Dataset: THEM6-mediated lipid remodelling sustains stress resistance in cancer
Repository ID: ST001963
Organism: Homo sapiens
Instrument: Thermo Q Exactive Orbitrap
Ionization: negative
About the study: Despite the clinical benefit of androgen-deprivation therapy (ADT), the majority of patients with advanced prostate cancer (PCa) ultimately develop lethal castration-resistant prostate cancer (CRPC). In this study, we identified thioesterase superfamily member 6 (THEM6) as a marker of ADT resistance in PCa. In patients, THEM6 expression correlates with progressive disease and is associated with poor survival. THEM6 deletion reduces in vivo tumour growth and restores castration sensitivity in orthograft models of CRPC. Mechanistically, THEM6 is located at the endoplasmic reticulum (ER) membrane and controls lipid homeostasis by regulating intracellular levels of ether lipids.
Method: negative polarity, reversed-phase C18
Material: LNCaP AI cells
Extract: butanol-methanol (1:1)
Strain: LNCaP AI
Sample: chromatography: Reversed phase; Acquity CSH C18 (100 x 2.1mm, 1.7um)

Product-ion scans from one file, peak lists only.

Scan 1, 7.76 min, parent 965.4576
strong (>30%): 281.249 747.521 255.233
medium (5-30%): 867.470
weak (<5%): 152.996 748.520 959.867 289.089 947.056 391.227 552.450 287.796 399.878 92.070 388.292

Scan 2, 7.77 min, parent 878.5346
strong (>30%): 96.970
medium (5-30%): 78.959
weak (<5%): 215.047 478.167 70.880 72.077 439.895 285.963 77.945

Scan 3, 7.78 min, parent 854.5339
strong (>30%): 96.970
medium (5-30%): 78.959

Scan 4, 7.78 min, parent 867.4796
strong (>30%): 281.249 747.521 255.233
medium (5-30%): 152.996
weak (<5%): 602.952 617.999 636.128 87.926 161.852

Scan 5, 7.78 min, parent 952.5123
strong (>30%): 96.970
medium (5-30%): 78.959 176.936 194.946

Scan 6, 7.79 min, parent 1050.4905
strong (>30%): 96.970 78.959
medium (5-30%): 176.936 194.947 854.530
weak (<5%): 605.886 927.998 421.394 695.622 456.092 329.706

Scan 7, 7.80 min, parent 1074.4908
strong (>30%): 96.970
medium (5-30%): 325.184 78.959 176.936 194.946 216.928 595.306 358.368 363.413 549.779

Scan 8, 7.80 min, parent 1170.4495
strong (>30%): 216.928 198.918 96.970
medium (5-30%): 176.936 314.905
weak (<5%): 900.547 1040.607 864.612 175.041

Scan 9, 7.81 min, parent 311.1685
strong (>30%): 311.169
weak (<5%): 183.013 184.214 286.831 77.997 129.900 58.999 69.018 64.093

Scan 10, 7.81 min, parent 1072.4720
strong (>30%): 216.928 198.918 96.970 78.959
medium (5-30%): 296.898 176.937 228.824
weak (<5%): 268.022 101.135 182.853

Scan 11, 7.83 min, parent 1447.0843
strong (>30%): 281.249 747.523 748.524 255.233
medium (5-30%): 282.252 599.073 152.996
weak (<5%): 438.056 230.228 361.313 111.891 177.201 105.073

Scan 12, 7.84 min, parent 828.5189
strong (>30%): 96.970
medium (5-30%): 78.959
weak (<5%): 253.217

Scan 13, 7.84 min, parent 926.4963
strong (>30%): 96.970
medium (5-30%): 78.959 176.936 194.947
weak (<5%): 828.522

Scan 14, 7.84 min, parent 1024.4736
strong (>30%): 96.970 78.959
medium (5-30%): 176.936 194.947 828.518

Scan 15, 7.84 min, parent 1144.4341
strong (>30%): 216.929 198.918 96.970
medium (5-30%): 314.906
weak (<5%): 194.946 176.936 860.924 221.958 391.294 580.037 425.661 209.924 849.141 642.561 549.524 151.053

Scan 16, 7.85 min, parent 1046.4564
strong (>30%): 216.928 198.918 96.970
medium (5-30%): 78.959 176.936
weak (<5%): 314.905 194.946 652.649 195.166

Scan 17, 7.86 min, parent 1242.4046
strong (>30%): 216.928 198.918
medium (5-30%): 96.970 314.906 468.320 450.094 176.937 187.842
weak (<5%): 408.689

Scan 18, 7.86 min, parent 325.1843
strong (>30%): 325.185
weak (<5%): 296.294 156.175 67.029

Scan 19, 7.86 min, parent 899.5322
strong (>30%): 96.970
medium (5-30%): 78.959 801.554 689.563 241.011 295.264
weak (<5%): 283.265 176.936 305.249 194.947 468.174 129.081 462.524 72.054

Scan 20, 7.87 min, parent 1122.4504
strong (>30%): 96.970 194.946 78.959
medium (5-30%): 176.936 828.521 298.794 343.757 720.262 782.648 377.251

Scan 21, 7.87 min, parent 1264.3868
strong (>30%): 318.877 336.888 300.867 216.928
medium (5-30%): 198.918 292.277 608.701 910.678 96.970 330.218 631.252 323.166

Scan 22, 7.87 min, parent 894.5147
strong (>30%): 96.970 176.936
medium (5-30%): 194.947 78.959
weak (<5%): 661.835 626.923 834.064 111.018

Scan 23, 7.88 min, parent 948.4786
strong (>30%): 96.970 198.918 216.929 78.959
medium (5-30%): 571.066 750.993 617.589 462.072 177.919 198.983

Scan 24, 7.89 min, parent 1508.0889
strong (>30%): 253.217 716.525 255.233
medium (5-30%): 1483.622 829.731 684.115 254.562 547.536 121.211 353.468 138.447 132.424 113.180 117.859

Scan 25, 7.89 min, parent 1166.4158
strong (>30%): 318.875 300.867 336.887
medium (5-30%): 198.919 216.928 96.970 989.112 571.324 687.735 799.230 210.167 617.225 152.034 98.989

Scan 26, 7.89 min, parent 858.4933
strong (>30%): 283.265 152.996 673.485 419.258 253.217
medium (5-30%): 437.267 760.516 78.959 117.153 547.231 213.808 84.054 64.083 162.846 67.090 108.057

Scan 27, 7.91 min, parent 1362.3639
strong (>30%): 318.876 336.888 300.867
medium (5-30%): 727.576 198.917

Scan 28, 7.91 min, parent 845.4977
strong (>30%): 281.249 747.520 255.233
medium (5-30%): 305.249 96.960 377.246 253.217 241.012
weak (<5%): 152.996 112.986 283.264 539.306 483.276 171.006 527.182 322.264 78.959

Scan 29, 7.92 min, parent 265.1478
strong (>30%): 265.148 96.960
weak (<5%): 230.175 96.064 153.984

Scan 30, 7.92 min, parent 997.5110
strong (>30%): 96.970 801.552
medium (5-30%): 78.959 669.297 189.209

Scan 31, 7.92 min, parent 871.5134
strong (>30%): 281.249 773.538
medium (5-30%): 96.960 152.996
weak (<5%): 305.249 774.542 282.251 403.262 417.241

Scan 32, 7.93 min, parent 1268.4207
strong (>30%): 216.928 198.917
medium (5-30%): 96.970 314.905 873.068 218.948
weak (<5%): 90.126 129.879

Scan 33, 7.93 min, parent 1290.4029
strong (>30%): 318.876 300.867 336.888 216.929
medium (5-30%): 198.918 96.969

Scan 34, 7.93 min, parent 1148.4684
strong (>30%): 96.969 854.530 194.946 176.937
medium (5-30%): 265.847 340.986 265.995

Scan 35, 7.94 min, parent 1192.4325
strong (>30%): 318.878 300.867 336.887 216.929 198.918
medium (5-30%): 788.308 447.815 561.028 96.970

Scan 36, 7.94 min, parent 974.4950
strong (>30%): 96.970 216.929 198.917
medium (5-30%): 78.959 885.290 698.063 404.846 229.834 241.071 406.240 87.021

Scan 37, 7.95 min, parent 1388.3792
strong (>30%): 318.878 336.887 300.866
medium (5-30%): 216.928 641.561 1010.202 1234.419 302.826 105.923 386.442 167.800 164.144

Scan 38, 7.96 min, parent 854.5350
strong (>30%): 96.970
medium (5-30%): 78.959

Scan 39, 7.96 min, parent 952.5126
strong (>30%): 96.970
medium (5-30%): 78.959 176.936 194.947
weak (<5%): 854.540

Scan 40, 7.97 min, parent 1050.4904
strong (>30%): 96.970 78.959
medium (5-30%): 194.947 176.936 854.537

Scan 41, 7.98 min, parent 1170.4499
strong (>30%): 216.928 198.918
medium (5-30%): 96.970 314.906
weak (<5%): 176.936 296.895 194.947 939.302 716.511

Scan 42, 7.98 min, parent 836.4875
strong (>30%): 303.233 255.233
medium (5-30%): 738.510 283.265 259.243 152.996 452.277 78.959 281.248
weak (<5%): 304.236 419.259 253.218 241.013 96.970

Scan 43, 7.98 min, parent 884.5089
strong (>30%): 283.265 699.498 152.996 419.255 281.247
medium (5-30%): 279.233 78.959 311.751 860.001 391.221 417.240 728.734 548.481 776.388 95.055

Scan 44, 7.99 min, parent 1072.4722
strong (>30%): 216.929 198.918 96.970
medium (5-30%): 78.959 176.936
weak (<5%): 758.021 194.947 575.851 152.064 438.864 957.175 190.126 154.098

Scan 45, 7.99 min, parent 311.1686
strong (>30%): 311.169
weak (<5%): 183.012 106.950 176.897 84.066 51.913

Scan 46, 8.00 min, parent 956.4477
strong (>30%): 303.234 255.233 738.512 96.970
medium (5-30%): 858.467 78.959 812.692 794.772 409.972 198.919 91.956 89.890

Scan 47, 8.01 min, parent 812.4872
strong (>30%): 281.249 253.217
medium (5-30%): 714.510 152.996 307.265 78.959 725.513 309.280 96.969
weak (<5%): 417.243 443.257 254.219 279.232 196.039

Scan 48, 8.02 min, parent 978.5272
strong (>30%): 96.970 78.959
medium (5-30%): 176.936 194.947
weak (<5%): 255.232 420.953 876.108 213.027 134.030

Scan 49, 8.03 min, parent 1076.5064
strong (>30%): 96.970 78.959
medium (5-30%): 176.936 880.546 194.947 1045.651 530.830
weak (<5%): 90.005 374.801 134.009

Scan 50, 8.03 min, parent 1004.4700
strong (>30%): 786.532 283.264 808.518 152.996 563.633 952.443
medium (5-30%): 96.970 437.263 78.959 961.963 202.124 232.983

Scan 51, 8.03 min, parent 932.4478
strong (>30%): 253.218 281.249 714.512
medium (5-30%): 198.918 96.970 834.468 78.959 920.075 605.438 108.066 839.974 216.928 860.476 112.008

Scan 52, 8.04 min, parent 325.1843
strong (>30%): 325.185
weak (<5%): 183.012

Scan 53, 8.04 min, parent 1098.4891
strong (>30%): 216.928 198.917 96.970
medium (5-30%): 659.699 531.141 795.155 771.106 352.671 179.887 206.085 78.959

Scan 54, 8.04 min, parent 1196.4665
strong (>30%): 216.929 198.918 96.969
medium (5-30%): 314.907 1141.870 421.310 782.192 588.612 751.636 315.159 119.930 87.862

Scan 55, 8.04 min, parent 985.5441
strong (>30%): 887.575 96.960
medium (5-30%): 305.247 160.997 189.053 109.971 186.938 399.400

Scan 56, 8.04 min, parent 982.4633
strong (>30%): 303.233 764.526 281.249
medium (5-30%): 884.490 198.919 96.970 78.959 329.250 619.166 87.921 224.837 131.977

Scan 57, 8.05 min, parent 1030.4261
strong (>30%): 281.248 253.217 216.927 834.480
medium (5-30%): 116.040 336.750 472.752 239.110 138.915 423.007 274.760 79.925

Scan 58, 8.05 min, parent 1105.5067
strong (>30%): 887.574
medium (5-30%): 1075.536 485.309 514.106 157.934 743.953

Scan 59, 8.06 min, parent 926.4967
strong (>30%): 96.970
medium (5-30%): 78.959 176.936 194.947
weak (<5%): 590.408 291.708 625.323 516.381 298.067 143.906

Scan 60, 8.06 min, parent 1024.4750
strong (>30%): 96.970 78.959 176.936 194.947
medium (5-30%): 828.527 656.388 79.896 306.889 751.808 192.079 258.309 154.097 221.871 207.983
